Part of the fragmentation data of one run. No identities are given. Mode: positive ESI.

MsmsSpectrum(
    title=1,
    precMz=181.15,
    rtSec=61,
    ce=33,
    mz=np.array([134.05, 133.00, 162.95, 134.98, 161.97, 138.06, 164.07, 131.90, 136.08]),
    I=np.array([100, 56, 28, 25, 7, 5, 4, 3, 3])
)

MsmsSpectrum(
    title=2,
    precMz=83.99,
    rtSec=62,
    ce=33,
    mz=np.array([83.82, 80.99]),
    I=np.array([100, 1])
)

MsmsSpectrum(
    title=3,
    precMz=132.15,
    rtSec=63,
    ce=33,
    mz=np.array([132.06, 86.81, 113.96, 68.94, 112.96]),
    I=np.array([100, 5, 4, 3, 1])
)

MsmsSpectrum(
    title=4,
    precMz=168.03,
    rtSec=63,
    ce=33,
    mz=np.array([149.90]),
    I=np.array([100])
)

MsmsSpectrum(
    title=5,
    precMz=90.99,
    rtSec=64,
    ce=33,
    mz=np.array([90.89, 72.98, 61.89, 74.00, 63.01]),
    I=np.array([100, 9, 3, 2, 1])
)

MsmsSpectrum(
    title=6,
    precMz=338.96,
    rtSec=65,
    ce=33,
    mz=np.array([170.00, 123.89, 152.99]),
    I=np.array([100, 6, 5])
)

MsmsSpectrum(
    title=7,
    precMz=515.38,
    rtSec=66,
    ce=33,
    mz=np.array([458.28, 341.30, 432.26, 472.33, 459.26, 497.30, 469.29, 284.23, 342.27, 433.27, 295.28, 473.41, 484.42, 258.15, 498.30, 297.29, 470.45, 298.27, 446.36, 310.33, 285.23, 296.33, 252.21, 485.45]),
    I=np.array([100, 76, 53, 33, 25, 22, 17, 16, 14, 14, 11, 9, 8, 7, 7, 7, 5, 5, 5, 4, 3, 3, 2, 2])
)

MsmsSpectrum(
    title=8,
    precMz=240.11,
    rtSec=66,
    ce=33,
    mz=np.array([197.12, 211.14, 198.10, 223.09, 212.19]),
    I=np.array([100, 29, 9, 4, 4])
)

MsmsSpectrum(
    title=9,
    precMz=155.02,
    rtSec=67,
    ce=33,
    mz=np.array([136.99, 137.98, 108.02, 108.95, 136.12, 106.99]),
    I=np.array([100, 72, 29, 24, 9, 7])
)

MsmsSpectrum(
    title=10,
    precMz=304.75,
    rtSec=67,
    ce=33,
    mz=np.array([153.07, 135.89]),
    I=np.array([100, 7])
)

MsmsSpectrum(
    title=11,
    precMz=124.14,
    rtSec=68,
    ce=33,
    mz=np.array([123.90, 123.19]),
    I=np.array([100, 26])
)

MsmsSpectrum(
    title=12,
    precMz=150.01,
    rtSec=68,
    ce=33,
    mz=np.array([133.01, 103.81, 132.18, 105.94]),
    I=np.array([100, 39, 28, 2])
)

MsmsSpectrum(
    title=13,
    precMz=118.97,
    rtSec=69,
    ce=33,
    mz=np.array([71.91, 118.97, 100.84, 101.96, 99.92, 72.94, 90.98, 74.75]),
    I=np.array([100, 35, 14, 11, 8, 7, 6, 2])
)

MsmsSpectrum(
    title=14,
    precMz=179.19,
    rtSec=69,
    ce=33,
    mz=np.array([148.00, 121.99, 149.13, 162.03, 130.00, 150.07, 136.02]),
    I=np.array([100, 10, 10, 6, 5, 4, 2])
)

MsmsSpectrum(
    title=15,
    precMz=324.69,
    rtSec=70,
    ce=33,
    mz=np.array([306.24, 307.12, 163.12, 295.85, 164.10, 227.22, 278.06, 99.98, 275.29, 192.13, 262.50, 279.47, 293.78, 280.94, 324.74, 305.37, 289.25, 264.26, 240.11, 161.97, 242.46, 288.63, 96.86, 178.11, 219.12, 287.33, 297.18, 251.86, 261.13, 206.60, 145.36, 113.08, 226.24, 259.16, 194.05, 99.13]),
    I=np.array([100, 75, 68, 19, 17, 16, 14, 12, 12, 12, 11, 11, 10, 10, 9, 9, 9, 9, 9, 8, 8, 8, 8, 8, 7, 7, 6, 6, 6, 6, 6, 6, 5, 4, 4, 4])
)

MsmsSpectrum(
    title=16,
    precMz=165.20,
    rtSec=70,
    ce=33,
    mz=np.array([132.99, 106.86, 105.91, 131.96, 130.88, 121.11, 84.94, 83.95, 133.93, 120.01]),
    I=np.array([100, 41, 22, 15, 11, 9, 6, 6, 4, 3])
)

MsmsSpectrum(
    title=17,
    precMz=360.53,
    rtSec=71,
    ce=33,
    mz=np.array([162.98, 342.18, 342.91, 314.98, 341.33, 162.01, 317.03, 244.33, 344.28, 324.84, 271.23, 322.95, 213.10, 257.23, 280.97, 256.26, 269.19, 352.02, 332.10, 350.27, 288.88, 332.83, 360.60, 197.12, 245.17, 289.48, 262.38, 129.95, 311.22, 243.16, 287.33, 328.94, 199.07, 346.16, 202.31, 185.13]),
    I=np.array([100, 82, 58, 52, 43, 38, 26, 24, 24, 21, 20, 19, 18, 18, 18, 17, 16, 13, 13, 13, 13, 13, 12, 12, 12, 11, 10, 9, 9, 9, 9, 9, 9, 8, 8, 8])
)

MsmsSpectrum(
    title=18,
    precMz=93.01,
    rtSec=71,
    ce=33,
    mz=np.array([92.93, 74.97]),
    I=np.array([100, 3])
)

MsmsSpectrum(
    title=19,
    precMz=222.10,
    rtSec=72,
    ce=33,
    mz=np.array([186.77, 204.80, 168.95, 112.89, 203.99, 203.22]),
    I=np.array([100, 20, 12, 10, 9, 2])
)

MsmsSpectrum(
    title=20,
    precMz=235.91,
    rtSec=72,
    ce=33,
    mz=np.array([217.97, 162.99, 217.07, 179.13, 189.97, 207.06, 159.10, 218.90, 226.20, 188.92, 207.93, 204.13, 192.01, 176.26, 190.97, 201.16, 203.03, 101.04, 145.89, 196.25, 174.88, 194.04, 209.02, 147.20, 199.92, 133.02, 188.05, 173.05, 122.89, 220.99, 227.05, 137.17, 165.15, 219.79, 192.93, 205.14]),
    I=np.array([100, 99, 84, 62, 60, 46, 40, 39, 33, 28, 25, 24, 23, 20, 17, 16, 14, 10, 10, 10, 8, 8, 7, 7, 6, 6, 6, 5, 5, 5, 5, 4, 4, 4, 4, 4])
)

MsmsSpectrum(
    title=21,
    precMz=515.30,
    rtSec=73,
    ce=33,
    mz=np.array([341.25, 458.31, 432.28, 469.38, 497.46, 284.22, 342.29, 472.31, 459.37, 297.21, 258.14, 433.33, 498.37, 298.35, 470.36, 310.21, 473.26, 484.39, 295.32, 179.08, 285.18]),
    I=np.array([100, 73, 46, 21, 20, 20, 19, 17, 16, 12, 11, 10, 6, 6, 6, 4, 4, 4, 3, 3, 3])
)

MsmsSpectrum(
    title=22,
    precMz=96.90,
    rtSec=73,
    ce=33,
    mz=np.array([97.09, 54.91, 69.96, 78.89]),
    I=np.array([100, 1, 1, 1])
)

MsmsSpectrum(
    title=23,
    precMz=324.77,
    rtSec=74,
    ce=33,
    mz=np.array([163.20, 306.21, 307.25, 288.38, 292.36, 296.06, 291.65, 120.00, 308.25, 280.21, 263.10, 192.18, 96.97, 253.11, 201.23, 278.99, 310.08, 112.04, 246.91, 277.52, 228.23, 244.75, 100.05, 265.05, 258.89, 213.26, 217.27, 173.25, 315.58, 178.13, 205.20, 172.11, 264.15, 294.42, 282.45, 278.14]),
    I=np.array([100, 91, 62, 38, 30, 28, 22, 19, 17, 13, 13, 12, 9, 8, 8, 8, 8, 7, 7, 7, 7, 7, 6, 6, 6, 6, 6, 6, 6, 5, 5, 5, 5, 4, 4, 4])
)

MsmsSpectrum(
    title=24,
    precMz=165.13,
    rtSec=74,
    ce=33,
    mz=np.array([133.00, 106.83, 132.13, 105.95, 131.02, 121.03, 84.98, 83.89, 133.99, 120.03]),
    I=np.array([100, 42, 21, 21, 14, 10, 7, 6, 5, 3])
)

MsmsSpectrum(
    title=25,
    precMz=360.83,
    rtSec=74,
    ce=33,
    mz=np.array([163.11, 343.95, 342.46, 324.23, 341.82, 324.94, 343.27, 314.96, 313.97, 269.25, 160.94, 329.12, 351.10, 218.92, 322.95, 213.34, 162.15, 212.71, 286.87, 331.79, 316.06, 340.17, 352.21, 263.62, 288.04, 225.29, 330.40, 271.13, 316.83, 291.36, 300.27, 361.13, 250.66, 267.88, 270.34, 289.29]),
    I=np.array([100, 78, 68, 50, 49, 45, 45, 40, 28, 22, 20, 18, 17, 16, 14, 13, 13, 11, 11, 11, 11, 10, 9, 9, 8, 8, 7, 6, 6, 6, 6, 6, 6, 5, 5, 5])
)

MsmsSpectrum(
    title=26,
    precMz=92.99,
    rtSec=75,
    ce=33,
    mz=np.array([92.93, 74.88, 82.90, 75.88, 72.87, 90.92]),
    I=np.array([100, 20, 1, 1, 1, 1])
)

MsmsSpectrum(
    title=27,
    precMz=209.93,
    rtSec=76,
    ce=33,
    mz=np.array([192.93, 177.82, 174.86]),
    I=np.array([100, 8, 6])
)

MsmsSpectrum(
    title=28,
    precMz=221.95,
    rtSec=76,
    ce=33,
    mz=np.array([186.75, 204.89, 204.03, 168.97, 112.87]),
    I=np.array([100, 15, 12, 11, 9])
)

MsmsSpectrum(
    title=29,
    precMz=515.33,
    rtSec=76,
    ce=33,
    mz=np.array([469.41, 470.53, 341.31, 458.33, 432.36, 497.39, 472.37, 459.32, 342.39, 433.38, 484.31, 498.40]),
    I=np.array([100, 25, 11, 11, 10, 6, 4, 3, 3, 2, 2, 2])
)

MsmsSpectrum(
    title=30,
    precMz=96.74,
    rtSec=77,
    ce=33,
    mz=np.array([96.83, 54.71, 78.96]),
    I=np.array([100, 1, 1])
)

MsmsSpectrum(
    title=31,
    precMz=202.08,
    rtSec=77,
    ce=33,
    mz=np.array([101.99, 146.03, 61.88, 185.04, 184.12]),
    I=np.array([100, 11, 8, 3, 3])
)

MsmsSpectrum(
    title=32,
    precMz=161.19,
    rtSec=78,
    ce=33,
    mz=np.array([161.03, 117.97, 143.06, 143.98, 145.97, 130.06, 159.12, 141.99, 131.92, 119.09, 133.01, 86.88, 100.02, 125.02, 129.11]),
    I=np.array([100, 6, 2, 2, 2, 1, 1, 1, 1, 1, 1, 1, 1, 1, 1])
)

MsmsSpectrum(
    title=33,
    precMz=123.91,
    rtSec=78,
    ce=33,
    mz=np.array([106.86, 123.92]),
    I=np.array([100, 7])
)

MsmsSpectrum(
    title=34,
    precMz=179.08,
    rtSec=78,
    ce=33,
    mz=np.array([131.95, 148.00, 130.01, 132.99, 161.09, 120.06, 162.03]),
    I=np.array([100, 10, 8, 8, 7, 4, 4])
)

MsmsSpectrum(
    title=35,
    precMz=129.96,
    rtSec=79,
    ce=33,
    mz=np.array([83.89, 130.04, 101.91]),
    I=np.array([100, 54, 2])
)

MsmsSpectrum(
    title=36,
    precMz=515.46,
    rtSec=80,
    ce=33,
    mz=np.array([458.34, 432.33, 341.27, 472.32, 459.28, 497.47, 433.46, 295.21, 284.13, 473.47, 342.37, 484.28, 469.43, 297.29, 498.48, 258.18, 446.18, 298.20, 310.29, 252.09]),
    I=np.array([100, 49, 42, 31, 26, 18, 11, 11, 9, 9, 7, 7, 5, 5, 4, 4, 3, 3, 2, 2])
)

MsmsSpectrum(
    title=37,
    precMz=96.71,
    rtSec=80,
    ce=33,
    mz=np.array([97.00, 68.98]),
    I=np.array([100, 1])
)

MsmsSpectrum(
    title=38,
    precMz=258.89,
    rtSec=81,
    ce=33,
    mz=np.array([129.78, 241.11, 240.28]),
    I=np.array([100, 4, 3])
)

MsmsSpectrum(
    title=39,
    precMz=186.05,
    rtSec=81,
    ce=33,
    mz=np.array([169.02, 140.00, 167.96]),
    I=np.array([100, 24, 5])
)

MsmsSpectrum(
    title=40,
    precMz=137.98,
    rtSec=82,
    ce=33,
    mz=np.array([120.90]),
    I=np.array([100])
)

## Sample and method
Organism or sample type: Nicotiana tabacum
This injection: strain: White Burley; material: leaf; method: LC-MS positive ion mode, Thermo LTQ
Data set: M-CMV infected Nicotiana tabacum
Repository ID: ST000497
